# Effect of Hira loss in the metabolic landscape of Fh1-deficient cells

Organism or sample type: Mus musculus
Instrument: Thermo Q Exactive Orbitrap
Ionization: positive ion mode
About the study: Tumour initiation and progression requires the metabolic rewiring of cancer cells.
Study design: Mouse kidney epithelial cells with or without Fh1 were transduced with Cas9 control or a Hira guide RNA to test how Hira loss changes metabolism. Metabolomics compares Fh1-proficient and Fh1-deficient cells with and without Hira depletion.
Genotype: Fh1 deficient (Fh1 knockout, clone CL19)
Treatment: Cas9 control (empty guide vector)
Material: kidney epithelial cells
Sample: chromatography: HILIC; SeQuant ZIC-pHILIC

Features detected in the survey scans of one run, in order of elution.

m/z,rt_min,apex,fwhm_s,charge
187.097,18.15,2.0e5,8,-
99.055,18.21,2.5e5,28,-
511.733,18.21,2.1e5,57,-
215.023,18.23,2.1e5,46,-
397.183,18.27,2.6e5,6,-
168.069,18.32,2.5e5,17,-
74.097,18.36,2.0e6,60,-
102.128,18.36,1.8e6,25,-
118.086,18.36,1.2e6,164,-
120.065,18.36,5.9e5,147,-
92.071,18.36,4.7e5,91,-
109.076,18.36,4.5e5,93,-
100.076,18.36,4.2e5,109,-
100.112,18.36,3.2e5,34,-
100.039,18.36,3.0e5,14,-
126.103,18.36,2.6e5,104,-
126.055,18.40,8.9e5,184,-
308.091,18.40,3.1e5,94,-
136.087,18.40,2.1e5,12,-
125.071,18.42,1.2e6,119,-
139.050,18.42,3.1e5,79,-
130.050,18.42,3.0e5,28,-
332.185,18.42,2.5e5,82,-
152.128,18.42,2.3e5,90,-
221.138,18.42,2.1e5,84,-
482.231,18.44,4.9e5,20,-
212.114,18.44,2.9e5,14,-
124.087,18.46,2.1e6,95,-
89.071,18.46,3.8e5,123,-
91.054,18.46,2.4e5,18,-
253.133,18.50,3.2e5,20,-
187.107,18.58,8.4e5,164,-
168.113,18.58,2.8e5,130,-
226.107,18.58,2.8e5,39,-
151.087,18.58,2.4e5,25,-
193.133,18.58,2.2e5,35,-
167.107,18.58,2.0e5,12,-
191.128,18.58,2.0e5,15,-
198.124,18.60,3.5e5,163,-
180.159,18.60,2.8e5,74,-
139.018,18.66,3.6e5,84,-
244.118,18.66,2.1e5,31,-
218.102,18.66,2.1e5,51,-
212.062,18.68,2.0e5,15,-
88.076,18.72,1.6e6,7,-
578.273,18.72,2.3e5,52,-
124.039,18.76,2.1e5,12,-
98.983,18.78,4.2e5,6,-
374.062,18.80,6.4e5,147,-
358.050,18.82,3.2e5,123,-
246.133,18.82,2.1e5,43,-
212.081,18.84,6.6e5,26,-
299.163,18.84,2.4e5,53,-
616.286,18.86,2.0e5,20,-
406.189,18.90,8.1e5,122,-
372.065,18.90,6.4e5,144,-
236.081,18.90,2.6e5,31,-
376.059,18.90,2.1e5,64,-
90.091,18.92,1.4e6,31,-
212.130,18.92,2.4e5,12,-
74.097,18.94,1.4e6,26,-
550.708,18.95,3.9e5,35,1
536.165,18.95,2.8e5,132,1
284.196,18.95,2.1e5,8,-
213.094,18.97,1.5e6,51,-
143.040,18.97,1.1e6,104,-
257.152,18.97,1.0e6,92,-
323.174,18.97,9.0e5,87,-
98.983,18.97,4.5e5,5,-
164.067,18.97,4.4e5,121,-
300.645,18.97,4.1e5,15,-
172.097,18.97,3.3e5,47,-
172.133,18.97,2.6e5,12,-
370.233,18.97,2.5e5,124,-
232.118,18.97,2.4e5,24,-
170.081,18.97,2.3e5,17,-
139.015,18.97,2.3e5,19,-
181.097,18.97,2.2e5,5,-
340.122,18.97,2.2e5,30,-
142.050,18.97,2.1e5,7,-
212.058,18.97,2.0e5,8,-
169.097,18.99,2.8e5,152,-
406.690,18.99,2.8e5,7,-
142.097,18.99,2.1e5,14,-
187.097,18.99,2.0e5,21,-
462.145,19.01,3.1e5,46,-
399.144,19.01,2.0e5,47,-
428.275,19.07,3.5e5,103,-
180.086,19.13,2.3e5,15,-
243.137,19.19,3.4e5,85,-
98.983,19.21,3.2e5,7,-
447.158,19.23,5.9e5,72,1
285.183,19.25,2.1e5,28,-
212.061,19.27,2.0e5,11,-
446.167,19.29,9.9e5,134,-
445.666,19.29,3.4e5,51,-
414.259,19.31,2.5e5,76,-
74.097,19.33,1.5e6,47,1
119.039,19.33,4.1e5,115,-
81.017,19.33,2.8e5,37,-
88.076,19.35,2.4e6,32,-
83.060,19.35,2.2e6,48,-
102.128,19.35,1.9e6,54,-
114.091,19.35,1.3e6,159,-
113.071,19.35,9.0e5,163,-
88.112,19.35,7.1e5,164,-
111.055,19.35,4.8e5,168,-
123.040,19.35,4.8e5,208,-
141.066,19.35,4.2e5,22,-
89.071,19.35,3.6e5,39,-
122.081,19.35,3.3e5,6,-
114.066,19.35,3.2e5,163,-
102.091,19.35,3.2e5,53,-
125.107,19.35,3.1e5,155,-
102.055,19.35,2.9e5,25,-
84.044,19.35,2.2e5,44,-
212.087,19.37,1.8e6,76,-
270.148,19.41,1.5e6,83,-
212.115,19.41,3.5e5,26,-
427.154,19.41,2.1e5,70,-
232.118,19.43,2.2e5,20,-
315.158,19.45,1.3e6,92,-
102.128,19.45,1.1e6,12,-
196.080,19.45,4.0e5,130,-
425.177,19.45,3.6e5,46,-
202.180,19.45,2.6e5,48,-
291.640,19.49,2.9e5,21,-
383.203,19.49,2.0e5,37,-
212.103,19.51,2.0e6,104,-
95.060,19.55,2.1e6,12,-
98.983,19.57,6.9e5,69,-
382.200,19.58,1.0e6,71,-
114.091,19.58,9.2e5,47,-
424.185,19.60,7.0e5,69,-
144.065,19.66,5.4e5,266,-
102.128,19.68,1.1e6,40,-
83.060,19.72,1.4e6,23,-
101.071,19.88,2.0e6,11,-
212.111,19.88,4.4e5,37,-
74.097,19.94,8.9e5,19,-
220.182,20.06,2.7e5,160,-
212.114,20.06,2.3e5,9,-
74.097,20.16,5.9e5,6,-
280.121,20.26,2.9e5,19,-
101.071,20.34,1.8e6,17,-
83.060,20.34,1.6e6,24,-
95.060,20.34,1.5e6,13,-
136.112,20.34,1.2e6,6,-
102.128,20.34,9.5e5,6,-
143.040,20.34,8.0e5,73,-
212.072,20.39,2.2e5,8,-
193.095,20.43,5.2e5,13,-
88.076,20.45,1.2e6,19,-
382.200,20.47,9.0e5,27,1
257.152,20.51,7.2e5,12,-
656.251,20.53,1.4e6,22,1
102.128,20.53,1.0e6,11,-
372.065,20.53,4.9e5,39,1
376.059,20.53,2.3e5,22,-
432.279,20.53,2.0e5,21,-
270.148,20.55,1.3e6,17,1
323.174,20.55,8.8e5,20,1
374.062,20.55,6.1e5,26,-
288.225,20.55,4.9e5,245,-
236.112,20.55,2.7e5,45,-
152.128,20.55,2.7e5,45,-
83.060,20.57,1.5e6,9,-
406.189,20.57,5.3e5,37,-
88.076,20.59,1.9e6,19,-
428.275,20.59,4.0e5,33,-
234.133,20.59,2.5e5,9,-
339.620,20.63,6.0e5,44,-
168.069,20.63,3.9e5,58,-
139.015,20.63,2.5e5,12,-
284.196,20.63,2.3e5,14,-
197.017,20.63,2.2e5,8,-
299.162,20.63,2.2e5,20,-
212.106,20.65,2.3e6,64,-
212.075,20.65,4.7e5,26,-
212.117,20.65,2.9e5,17,-
285.183,20.67,2.0e5,15,-
110.060,20.67,2.0e5,13,-
224.092,20.69,2.2e5,13,-
399.144,20.71,2.3e5,33,-
147.168,20.73,4.8e5,40,-
212.072,20.73,2.8e5,22,-
243.137,20.73,2.7e5,29,-
397.183,20.73,2.5e5,20,-
212.087,20.75,1.9e6,50,-
195.088,20.75,7.5e5,55,-
196.080,20.75,3.9e5,59,-
212.081,20.77,9.2e5,46,-
271.143,20.79,2.1e5,16,-
291.640,20.79,2.1e5,11,-
287.221,20.81,2.4e6,262,-
212.084,20.81,2.3e6,64,-
305.251,20.81,1.3e6,261,-
212.109,20.81,1.0e6,53,-
344.034,20.81,9.6e5,286,-
212.114,20.81,3.4e5,21,-
